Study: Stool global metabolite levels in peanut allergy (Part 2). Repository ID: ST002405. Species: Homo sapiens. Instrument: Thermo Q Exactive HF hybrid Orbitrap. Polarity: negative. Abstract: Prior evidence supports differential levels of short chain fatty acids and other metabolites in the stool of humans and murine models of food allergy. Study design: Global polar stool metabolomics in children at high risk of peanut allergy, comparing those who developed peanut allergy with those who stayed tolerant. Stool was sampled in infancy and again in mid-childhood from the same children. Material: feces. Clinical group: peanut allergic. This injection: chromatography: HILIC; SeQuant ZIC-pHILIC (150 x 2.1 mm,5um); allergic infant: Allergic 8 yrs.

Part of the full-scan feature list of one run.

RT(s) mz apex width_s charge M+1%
190 156.115 1.1e6 14 2 15
192 375.291 3.4e6 17 1 17
192 261.179 3.1e6 21 2 21
192 225.150 1.8e6 20 2 19
192 238.157 1.7e6 21 2 20
192 275.149 1.1e6 15 2 28
192 275.131 9.2e5 20 2 24
192 297.113 7.3e5 14 1 17
192 248.129 5.8e5 12 - -
192 251.165 4.0e5 26 - -
192 283.146 3.9e5 18 2 35
192 178.083 3.8e5 12 - -
192 523.364 3.6e5 25 1 41
192 471.348 3.4e5 18 1 28
192 420.229 3.3e5 15 1 24
192 477.322 3.3e5 34 - -
192 473.218 3.1e5 18 1 36
192 521.348 3.0e5 39 - -
193 389.270 8.2e6 12 1 18
193 213.104 3.4e6 11 2 19
193 212.142 2.7e6 21 2 17
193 143.107 1.9e6 9 1 4
193 214.145 1.2e6 11 - -
193 274.186 5.4e5 33 2 29
193 283.192 5.2e5 28 - -
193 497.349 3.7e5 22 1 25
193 199.088 3.5e5 16 - -
193 284.200 3.2e5 23 - -
193 200.096 2.8e5 15 - -
195 260.171 1.9e6 30 2 26
195 237.150 7.1e5 30 2 31
195 187.088 3.1e5 21 - -
197 247.163 8.5e6 20 2 24
197 246.155 3.6e6 27 2 20
197 248.171 3.1e6 21 2 22
197 259.163 8.2e5 32 - -
197 335.198 6.9e5 11 1 18
197 425.291 3.8e5 28 1 28
197 282.184 3.5e5 37 - -
197 210.114 3.3e5 14 - -
197 449.291 2.9e5 35 - -
199 211.134 2.3e6 25 2 16
199 234.114 1.6e6 9 - -
199 224.142 1.3e6 28 - -
199 235.117 1.1e6 13 - -
199 495.333 9.7e5 20 1 30
199 403.270 3.8e5 13 1 24
199 255.124 3.5e5 22 - -
199 365.208 3.4e5 11 - -
199 333.182 3.4e5 13 - -
201 297.172 3.1e6 13 2 24
201 397.213 1.6e6 13 1 38
201 187.007 1.3e6 11 - -
201 313.108 3.4e5 15 - -
203 391.286 1.2e7 15 1 17
203 296.164 9.8e6 15 2 25
203 593.335 2.8e6 15 1 34
203 379.213 1.2e6 13 1 20
203 595.350 3.4e5 15 1 42
204 129.091 1.6e7 9 1 4
204 200.129 2.9e6 9 1 6
204 207.103 8.9e5 9 - -
204 234.110 4.3e5 25 - -
204 276.138 3.5e5 15 - -
204 235.163 3.2e5 25 2 31
206 305.187 1.2e7 9 1 11
206 199.076 5.4e6 11 1 7
206 233.147 4.5e6 17 2 20
206 234.155 2.6e6 20 2 24
206 239.129 9.5e5 13 - -
206 295.156 6.0e5 15 - -
206 487.343 5.1e5 18 1 33
206 164.978 2.8e5 9 - -
206 224.643 2.8e5 32 - -
208 220.098 1.3e6 7 - -
208 243.171 9.1e5 9 - -
208 373.072 7.9e5 13 2 57
208 218.086 6.6e5 7 - -
208 249.150 3.7e5 15 2 27
208 469.317 3.4e5 22 - -
210 257.140 6.2e5 11 - -
210 273.124 5.6e5 9 - -
210 262.123 5.4e5 9 - -
212 220.139 9.2e6 7 - -
212 319.166 6.5e6 7 1 11
212 163.040 2.5e6 7 - -
212 198.126 2.3e6 9 2 13
212 337.177 2.2e6 7 1 16
212 241.144 2.1e6 9 - -
212 232.139 2.1e6 15 2 20
212 210.126 1.7e6 15 2 18
212 285.113 1.7e6 9 1 10
212 243.097 1.7e6 7 - -
212 186.113 1.6e6 9 1 9
212 269.176 1.5e6 29 2 32
212 245.147 1.5e6 29 2 19
212 441.285 1.3e6 9 1 23
212 218.123 1.1e6 9 2 30
212 220.641 1.1e6 9 - -
212 199.134 8.4e5 11 - -
212 467.301 8.2e5 20 1 23
212 327.218 7.9e5 9 - -
212 223.134 7.5e5 26 2 23
212 493.317 6.3e5 29 - -
212 221.147 5.4e5 20 2 25
212 204.091 5.3e5 13 - -
212 397.259 5.2e5 9 - -
212 405.265 4.9e5 13 1 29
212 257.130 4.6e5 9 - -
212 423.275 4.5e5 26 - -
212 227.147 4.5e5 7 - -
212 176.113 4.0e5 9 - -
212 277.173 3.9e5 13 2 29
212 242.142 3.7e5 9 - -
212 230.141 3.7e5 7 - -
212 226.121 3.6e5 7 - -
212 218.141 3.4e5 20 - -
212 483.296 3.2e5 15 - -
212 240.155 3.2e5 18 2 44
212 214.610 3.1e5 11 - -
212 229.144 3.1e5 13 - -
212 262.150 3.0e5 15 - -
212 437.254 3.0e5 19 - -
212 351.192 2.8e5 13 - -
212 205.133 2.8e5 13 - -
213 129.055 6.5e7 9 1 3
213 115.075 4.6e7 8 1 3
213 149.060 1.1e7 8 1 4
213 227.129 7.9e6 11 1 6
213 255.160 3.5e6 11 2 20
213 219.131 3.4e6 9 2 15
213 113.006 3.0e6 9 - -
213 256.168 2.3e6 9 2 23
213 243.123 2.1e6 8 - -
213 170.442 1.9e6 8 3 23
213 197.118 1.8e6 9 2 17
213 196.093 1.8e6 8 2 21
213 343.212 1.6e6 11 1 10
213 254.152 1.5e6 13 2 28
213 321.182 1.3e6 11 1 17
213 226.978 1.2e6 6 - -
213 205.115 1.2e6 9 2 20
213 184.110 1.2e6 8 3 20
213 185.118 1.1e6 8 2 24
213 225.113 1.1e6 8 - -
213 206.123 1.0e6 9 2 28
213 270.184 9.8e5 29 - -
213 242.152 9.5e5 11 2 27
213 204.126 9.5e5 9 2 16
213 268.168 9.3e5 31 - -
213 179.114 9.3e5 8 3 36
213 304.160 8.9e5 8 2 34
213 163.095 8.6e5 9 - -
213 229.155 8.6e5 9 - -
213 302.145 8.3e5 9 2 27
213 178.442 8.2e5 9 3 32
213 191.118 8.0e5 8 - -
213 226.139 7.9e5 9 2 29
213 242.089 7.6e5 8 2 18
213 439.270 7.4e5 11 1 37
213 163.767 6.9e5 6 - -
213 303.153 6.8e5 8 2 31
213 305.168 6.8e5 8 2 46
213 190.110 6.7e5 8 - -
213 228.136 6.6e5 9 2 23
213 162.097 6.4e5 8 - -
213 317.150 6.2e5 8 - -
213 305.150 6.2e5 9 - -
213 183.102 6.1e5 9 - -
213 231.131 6.1e5 17 2 35
213 207.131 6.0e5 9 - -
213 465.285 5.9e5 19 1 31
213 212.123 5.8e5 9 2 29
213 209.118 5.8e5 28 - -
213 217.134 5.7e5 9 - -
213 196.110 5.7e5 9 - -
213 381.228 5.7e5 9 - -
213 210.108 5.6e5 9 - -
213 299.186 5.6e5 9 - -
213 345.228 5.4e5 8 - -
213 359.207 5.4e5 8 1 20
213 253.145 5.3e5 21 2 29
213 393.194 5.3e5 8 - -
213 283.155 5.3e5 48 - -
213 203.118 5.1e5 11 - -
213 263.130 5.1e5 9 - -
213 171.102 5.0e5 11 - -
213 307.166 4.9e5 11 - -
213 225.131 4.8e5 9 - -
213 267.160 4.8e5 31 - -
213 395.244 4.7e5 9 - -
213 250.157 4.7e5 9 - -
213 163.105 4.7e5 11 - -
213 202.128 4.7e5 11 - -
213 239.147 4.6e5 9 2 33
213 509.311 4.6e5 17 1 31
213 240.136 4.4e5 11 2 31
213 197.081 4.3e5 15 - -
213 213.131 4.3e5 11 - -
213 177.771 4.3e5 8 - -
